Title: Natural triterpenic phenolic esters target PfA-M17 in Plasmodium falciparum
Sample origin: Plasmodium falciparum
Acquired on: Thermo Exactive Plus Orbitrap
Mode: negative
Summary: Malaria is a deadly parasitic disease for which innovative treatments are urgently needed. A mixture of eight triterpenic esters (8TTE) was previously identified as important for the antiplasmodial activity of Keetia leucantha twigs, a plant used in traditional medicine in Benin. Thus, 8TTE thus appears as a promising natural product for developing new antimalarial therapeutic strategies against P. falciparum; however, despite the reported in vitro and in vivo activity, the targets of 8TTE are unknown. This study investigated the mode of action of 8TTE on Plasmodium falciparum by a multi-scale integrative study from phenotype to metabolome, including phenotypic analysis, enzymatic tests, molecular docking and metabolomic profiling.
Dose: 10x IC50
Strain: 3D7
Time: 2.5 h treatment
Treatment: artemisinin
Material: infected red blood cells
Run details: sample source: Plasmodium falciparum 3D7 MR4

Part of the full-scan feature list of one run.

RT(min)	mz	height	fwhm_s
14.03	350.911	5.7e5	4
14.04	303.083	5.0e6	6
14.04	156.074	3.7e6	13
14.04	218.139	3.0e6	5
14.04	273.109	5.9e5	6
14.06	111.081	4.6e6	3
14.06	173.009	4.2e6	10
14.06	415.354	4.7e6	10
14.06	218.139	3.4e6	4
14.06	161.082	2.6e6	5
14.07	248.023	2.9e6	3
14.08	111.081	3.4e6	7
14.08	391.309	1.7e6	9
14.10	302.233	4.1e6	9
14.10	174.960	1.3e6	4
14.10	416.357	1.1e6	10
14.11	355.260	2.2e6	11
14.11	777.949	1.8e6	6
14.12	853.050	9.8e5	5
14.12	427.018	5.7e5	6
14.13	628.915	1.1e6	6
14.13	704.017	1.1e6	4
14.14	452.952	5.0e6	6
14.14	554.983	7.1e5	4
14.15	218.139	3.5e6	3
14.15	217.108	8.3e5	73
14.17	378.097	2.1e6	5
14.18	143.035	4.9e6	2
14.19	218.139	3.7e6	3
14.19	401.015	1.5e6	5
14.19	303.083	1.4e6	5
14.19	306.048	6.5e5	2
14.20	158.118	1.7e6	26
14.20	377.135	9.0e5	6
14.23	218.139	3.6e6	15
14.23	305.080	8.6e5	6
14.23	268.191	7.1e5	9
14.24	260.150	1.3e6	22
14.24	246.171	6.7e5	45
14.26	226.996	1.2e6	6
14.26	481.008	1.0e6	6
14.26	174.952	9.8e5	5
14.27	233.030	5.7e5	6
14.27	200.129	5.6e5	12
14.29	182.988	3.3e6	7
14.29	344.244	6.6e5	20
14.30	232.155	4.6e6	11
14.30	341.039	2.9e6	6
14.32	191.019	4.7e6	4
14.33	410.027	1.1e6	6
14.34	191.092	5.3e6	13
14.34	196.938	1.2e6	72
14.35	156.946	5.3e6	20
14.35	233.103	1.7e6	69
14.35	284.223	1.5e6	7
14.35	362.616	8.7e5	5
14.35	158.082	8.2e5	6
14.35	112.985	5.9e5	27
14.35	212.980	5.5e5	5
14.36	191.019	5.5e6	7
14.36	272.223	9.1e5	7
14.36	243.009	7.0e5	27
14.37	457.602	9.6e5	6
14.37	224.056	8.4e5	5
14.37	464.097	7.9e5	5
14.39	182.988	4.1e6	13
14.39	286.238	3.6e6	7
14.40	304.176	2.2e6	10
14.40	280.132	1.0e6	9
14.41	172.098	2.3e6	3
14.41	215.176	1.2e6	12
14.42	462.066	6.5e5	6
14.43	496.026	2.2e6	5
14.43	302.051	1.9e6	5
14.45	214.181	5.4e6	7
14.45	173.082	4.4e6	13
14.45	172.098	3.1e6	6
14.47	129.055	2.1e6	6
14.47	127.076	1.0e6	41
14.49	289.165	1.7e6	44
14.49	329.280	1.4e6	13
14.50	217.071	1.9e6	2
14.50	481.008	1.3e6	6
14.53	369.589	2.0e6	6
14.53	401.338	8.1e5	18
14.54	217.071	4.7e6	5
14.54	214.181	4.5e6	8
14.54	182.988	2.9e6	2
14.54	224.056	1.4e6	6
14.54	331.260	6.4e5	10
14.57	174.960	7.4e5	13
14.57	270.986	6.4e5	5
14.59	187.061	7.7e5	6
14.59	170.118	6.0e5	59
14.60	191.092	4.1e6	7
14.61	256.228	6.6e5	8
14.62	191.019	3.4e6	16
14.62	268.132	2.9e6	6
14.62	264.137	8.3e5	12
14.62	169.048	7.0e5	46
14.64	174.960	7.3e5	11
14.65	191.092	3.8e6	10
14.65	270.129	9.7e5	11
14.65	292.176	9.6e5	12
14.65	343.260	8.5e5	15
14.66	214.181	4.0e6	4
14.66	143.071	2.2e6	8
14.66	174.953	8.6e5	8
14.67	121.029	3.0e6	2
14.70	129.056	1.2e6	6
14.71	158.090	4.6e6	5
14.71	131.071	1.3e6	6
14.71	390.249	8.1e5	6
14.71	139.076	7.4e5	6
14.73	208.134	1.5e6	9
14.73	165.019	1.0e6	2
14.74	450.082	1.4e6	5
14.74	317.196	5.4e5	6
14.75	392.265	2.2e6	7
14.75	174.952	7.1e5	9
14.75	388.270	5.5e5	10
14.76	203.109	1.2e6	9
14.76	404.265	9.1e5	7
14.76	241.105	7.8e5	7
14.76	327.198	6.5e5	6
14.77	333.191	7.1e5	8
14.77	343.098	7.0e5	7
14.78	156.946	3.3e6	7
14.79	244.155	1.1e6	40
14.79	166.022	9.6e5	6
14.80	159.106	1.1e6	3
14.82	305.196	1.4e6	6
14.82	171.066	1.2e6	6
14.83	286.238	2.8e6	7
14.84	191.092	3.4e6	10
14.84	146.090	3.1e6	4
14.84	258.098	6.3e5	5
14.85	304.552	2.7e6	6
14.86	610.112	4.9e6	6
14.87	174.952	7.2e5	10
14.88	111.081	3.8e6	4
14.88	144.066	3.4e6	2
14.89	282.207	3.7e6	3
14.89	329.244	5.3e5	33
14.90	156.946	3.1e6	3
14.91	141.017	2.4e6	55
14.91	359.124	1.5e6	5
14.91	247.118	8.9e5	5
14.91	300.181	6.0e5	38
14.92	345.275	3.3e6	8
14.92	143.071	2.4e6	8
14.93	283.210	6.8e5	7
14.93	554.139	5.5e5	5
14.95	279.106	9.5e5	9
14.95	333.191	9.2e5	7
14.96	347.171	3.7e6	5
14.96	156.946	3.0e6	9
14.96	174.960	5.5e5	11
14.98	406.244	1.6e6	9
14.98	402.249	2.7e6	9
14.98	238.072	7.7e5	6
14.99	232.155	4.4e6	7
14.99	569.958	5.6e5	5
15.00	402.010	4.7e6	6
15.00	240.485	1.3e6	6
15.00	723.468	8.1e5	4
15.00	362.602	7.3e5	6
15.00	337.034	7.0e5	7
15.01	657.940	4.0e6	6
15.01	503.958	9.2e5	6
15.02	188.092	3.0e6	7
15.03	232.155	5.3e6	4
15.03	156.103	4.7e6	9
15.03	217.071	2.9e6	2
15.03	225.113	2.2e6	6
15.03	264.951	1.5e6	2
15.03	354.983	1.3e6	5
15.03	316.212	1.2e6	7
15.04	345.239	1.4e6	17
15.04	242.212	1.3e6	7
15.04	354.922	6.2e5	6
15.05	264.137	2.7e6	7
15.05	396.993	1.3e6	5
15.05	286.165	1.0e6	7
15.06	217.071	4.9e6	4
15.06	328.249	3.5e6	13
15.06	579.026	2.4e6	5
15.06	268.131	1.4e6	6
15.06	353.029	7.4e5	6
15.07	747.935	2.0e6	3
15.07	354.974	1.3e6	5
15.09	442.919	5.4e5	8
15.10	189.076	1.0e6	7
15.10	144.066	9.1e5	10
15.10	202.108	8.1e5	3
15.11	187.097	5.0e6	3
15.11	796.869	3.2e6	5
15.11	706.874	1.7e6	6
15.11	982.082	1.1e6	5
15.11	176.936	5.7e5	6
15.11	362.928	5.3e5	7
15.12	159.066	2.3e6	2
15.12	241.317	2.2e6	6
15.13	184.985	1.9e6	6
15.13	290.948	1.8e6	5
15.13	998.077	1.3e6	5
15.13	552.892	8.8e5	7
15.14	111.081	2.1e6	3
15.14	246.941	6.3e5	7
15.15	159.066	2.9e6	9
15.15	278.966	5.8e5	6
15.16	171.066	2.0e6	6
15.16	202.108	1.5e6	6
15.16	908.083	5.9e5	6
15.17	137.024	5.5e6	4
15.17	191.019	3.9e6	44
15.17	258.207	1.4e6	9
15.17	191.092	3.2e6	3
15.17	286.933	1.7e6	11
15.17	933.328	9.4e5	3
15.17	534.196	8.1e5	6
15.17	642.124	7.8e5	5
15.19	214.181	3.6e6	6
15.19	156.946	2.1e6	6
15.19	203.092	8.3e5	8
15.19	198.113	5.9e5	10
15.19	243.171	5.8e5	13
15.20	282.207	2.1e6	11
15.20	272.222	9.1e5	7
15.20	182.988	7.7e5	24
15.21	155.071	3.9e6	7
15.21	350.920	1.9e6	5
15.21	141.017	1.2e6	11
15.21	200.129	9.8e5	8
15.21	258.098	5.9e5	6
15.22	397.306	1.5e6	7
15.22	256.228	9.9e5	9
15.22	395.548	8.1e5	5
15.22	230.176	5.6e5	21
15.23	185.081	5.1e6	3
15.24	162.982	8.1e5	6
15.24	308.978	5.6e5	5
15.25	302.233	1.7e6	7
15.25	418.955	1.1e6	5
15.25	428.131	8.7e5	6
15.26	145.087	4.5e6	3
15.26	723.191	4.2e6	5
15.26	400.944	2.9e6	5
15.26	260.488	1.2e6	6
15.26	504.943	9.0e5	3
15.26	141.092	8.3e5	60
15.26	860.133	8.1e5	4
15.27	371.538	2.6e6	5
15.27	296.186	1.9e6	7
15.27	684.169	1.6e6	5
15.27	744.083	1.5e6	5
15.27	241.478	1.1e6	5
15.27	199.968	9.5e5	5
15.27	287.197	9.4e5	9
15.27	703.680	8.4e5	3
15.27	258.170	6.2e5	9
15.28	415.354	2.3e6	14
15.29	246.941	4.2e6	5
15.29	158.922	5.5e5	2
15.30	505.971	2.3e6	9
15.30	482.942	1.5e6	6
15.30	172.098	1.2e6	16
15.31	506.003	2.5e6	9
15.31	715.194	5.4e5	5
15.32	366.582	7.4e5	6
15.33	244.155	4.2e6	5
15.33	230.139	7.6e5	15
15.33	300.217	7.5e5	9
15.33	158.923	5.5e5	10
15.34	427.018	5.6e5	6
15.35	284.222	3.0e6	9
15.35	252.992	2.5e6	6
15.35	325.601	7.5e5	6
15.36	126.500	6.5e5	7
15.37	186.113	1.5e6	9
15.37	883.160	1.3e6	12
15.37	391.309	9.4e5	13
15.37	258.134	7.2e5	10
15.37	416.357	5.5e5	15
15.37	366.928	9.2e5	10
15.38	274.165	3.9e6	9
15.38	244.191	6.5e5	11
15.38	617.583	5.5e5	9
15.39	191.092	3.1e6	19
15.40	154.123	3.8e6	2
15.40	343.260	2.2e6	11
15.40	401.015	1.8e6	6
15.40	200.092	1.4e6	6
15.40	527.969	9.3e5	19
15.40	239.987	7.5e5	6
15.41	427.123	5.7e5	6
15.43	270.207	2.8e6	10
15.43	303.192	2.5e6	7
15.43	290.160	1.2e6	7
15.45	182.118	5.5e5	9
15.46	242.139	1.7e6	2
15.47	286.165	2.5e6	8
15.47	238.072	1.2e6	5
15.47	395.291	9.1e5	13
15.48	226.144	4.1e6	6
15.48	195.150	1.1e6	7
15.49	113.097	1.2e6	4
15.50	187.061	7.8e5	4
15.50	386.254	6.7e5	11
15.50	357.275	6.2e5	17
15.51	288.181	4.5e6	31
15.51	206.155	1.4e6	7
15.51	334.223	1.2e6	10
15.51	292.176	9.7e5	8
15.52	350.218	8.2e5	15
15.54	501.335	1.3e6	7
15.54	411.395	8.0e5	9
15.54	430.120	7.8e5	13
15.55	346.606	9.0e5	6
15.55	520.003	5.7e5	6
15.56	533.416	1.9e6	6
15.57	402.249	9.0e5	18
15.58	406.280	1.4e6	15
15.58	416.265	8.2e5	7
15.58	461.359	6.7e5	9
15.58	359.255	2.4e6	9
15.58	300.254	2.2e6	9
15.58	355.260	9.0e5	9
15.58	428.131	8.4e5	6
15.59	392.265	1.1e6	13
15.60	533.077	6.1e5	7
15.61	316.212	6.3e5	21
15.62	254.067	2.0e6	5
15.62	258.134	7.2e5	7
15.64	540.085	5.9e5	6
15.67	509.746	7.8e5	5
15.68	545.417	6.0e5	9
15.69	298.238	4.2e6	7
15.70	288.145	1.2e6	7
15.71	289.165	2.1e6	27
15.76	533.417	1.7e6	9
15.81	420.260	1.4e6	8
15.82	271.203	5.7e5	7
15.85	256.228	3.4e6	7
15.85	433.291	1.4e6	5
15.85	401.338	1.3e6	23
15.85	371.059	7.8e5	5
15.85	483.119	6.9e5	6
15.85	469.278	6.8e5	6
15.87	514.228	5.9e5	6
15.88	272.223	1.9e6	7
15.89	532.186	6.0e5	5
15.90	761.356	1.1e6	6
15.92	382.550	6.7e5	6
15.92	766.107	6.4e5	6
15.95	535.084	2.9e6	6
15.96	343.260	2.3e6	12
15.96	404.265	1.6e6	9
16.00	449.287	9.3e5	6
16.01	399.322	1.0e6	15
16.02	351.265	8.6e5	8
16.03	264.244	7.4e5	12
16.04	286.166	1.4e6	9
16.04	272.186	5.9e5	10
16.07	270.207	3.6e6	6
16.07	356.208	1.2e6	8
16.07	260.186	1.0e6	17
16.09	261.134	4.1e6	6
16.09	300.218	1.2e6	8
16.09	304.176	6.2e5	9
16.10	254.212	1.4e6	6
16.10	268.228	1.4e6	9
16.14	374.254	1.3e6	8
16.15	403.555	1.8e6	6
16.16	808.117	2.0e6	6
16.17	314.197	1.7e6	9
16.17	388.270	1.6e6	9
16.17	327.198	7.9e5	5
16.17	474.307	6.1e5	6
16.19	486.690	7.4e5	8
16.21	517.421	1.9e6	10
16.21	389.302	8.5e5	7
16.21	386.255	6.2e5	11
16.22	515.406	1.0e6	8
16.25	273.182	1.1e6	8
16.25	445.699	8.8e5	6
16.26	256.228	1.3e6	9
16.26	333.203	5.5e5	7
16.27	432.260	9.8e5	7
16.29	272.150	7.5e5	8
16.29	308.127	6.5e5	6
16.30	357.312	4.5e6	13
16.30	393.289	1.2e6	10
16.30	383.291	6.2e5	23
16.37	258.171	3.9e6	9
16.37	296.186	9.2e5	8
16.39	290.197	9.1e5	16
16.40	533.416	1.3e6	9
16.40	505.349	6.6e5	6
16.41	268.228	3.4e6	7
